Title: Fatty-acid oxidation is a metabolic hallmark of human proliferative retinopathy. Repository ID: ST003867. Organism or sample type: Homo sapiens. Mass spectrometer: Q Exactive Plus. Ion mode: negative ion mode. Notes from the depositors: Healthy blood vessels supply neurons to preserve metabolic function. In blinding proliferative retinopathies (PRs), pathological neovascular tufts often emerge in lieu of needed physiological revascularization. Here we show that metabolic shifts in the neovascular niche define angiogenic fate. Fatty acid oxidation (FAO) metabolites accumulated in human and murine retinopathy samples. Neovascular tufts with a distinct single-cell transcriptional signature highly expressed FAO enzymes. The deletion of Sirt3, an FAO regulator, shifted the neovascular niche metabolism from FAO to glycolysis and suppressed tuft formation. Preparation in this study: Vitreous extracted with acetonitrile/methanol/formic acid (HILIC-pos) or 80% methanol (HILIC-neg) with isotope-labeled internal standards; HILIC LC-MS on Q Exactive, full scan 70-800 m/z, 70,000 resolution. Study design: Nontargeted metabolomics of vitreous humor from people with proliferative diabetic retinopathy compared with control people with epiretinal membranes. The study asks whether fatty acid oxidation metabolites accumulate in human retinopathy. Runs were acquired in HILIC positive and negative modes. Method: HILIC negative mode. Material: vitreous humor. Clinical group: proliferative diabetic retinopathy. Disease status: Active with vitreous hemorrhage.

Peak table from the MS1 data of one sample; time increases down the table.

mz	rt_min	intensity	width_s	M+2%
100.988	7.57	7.8e5	2	-
87.009	7.58	8.9e5	2	-
147.030	7.59	1.4e6	5	-
167.045	7.59	1.8e5	5	-
342.062	7.59	1.5e5	6	-
89.024	7.60	1.7e6	2	-
85.029	7.60	9.4e5	4	-
166.044	7.60	7.9e5	6	-
117.019	7.61	6.7e5	5	-
135.030	7.61	6.3e5	9	-
142.999	7.61	2.3e5	5	-
108.996	7.62	1.0e6	3	-
179.020	7.62	3.3e5	5	-
105.019	7.62	9.6e5	2	-
142.020	7.62	4.9e5	7	-
117.019	7.67	5.4e5	3	-
142.999	7.67	2.2e5	3	-
105.019	7.67	1.0e6	11	-
214.082	7.68	1.8e5	118	-
96.960	7.70	1.1e6	2	-
313.042	7.70	2.0e5	97	-
172.952	7.71	2.2e5	3	-
100.988	7.71	1.4e5	2	-
213.074	7.71	1.6e5	2	-
145.014	7.71	5.4e5	8	-
142.020	7.71	4.5e5	8	-
90.986	7.71	1.4e5	37	-
117.019	7.72	5.1e5	23	-
73.029	7.72	1.6e5	35	-
119.017	7.72	3.8e5	10	-
145.014	7.73	7.4e5	1	-
88.988	7.74	1.2e6	2	-
100.988	7.74	2.9e5	2	-
172.951	7.74	2.6e5	15	-
171.066	7.75	1.7e6	6	-
127.077	7.75	3.5e5	6	-
100.988	7.75	3.2e5	2	-
210.034	7.75	2.5e5	5	-
147.030	7.76	6.6e5	4	-
99.045	7.76	1.8e5	6	-
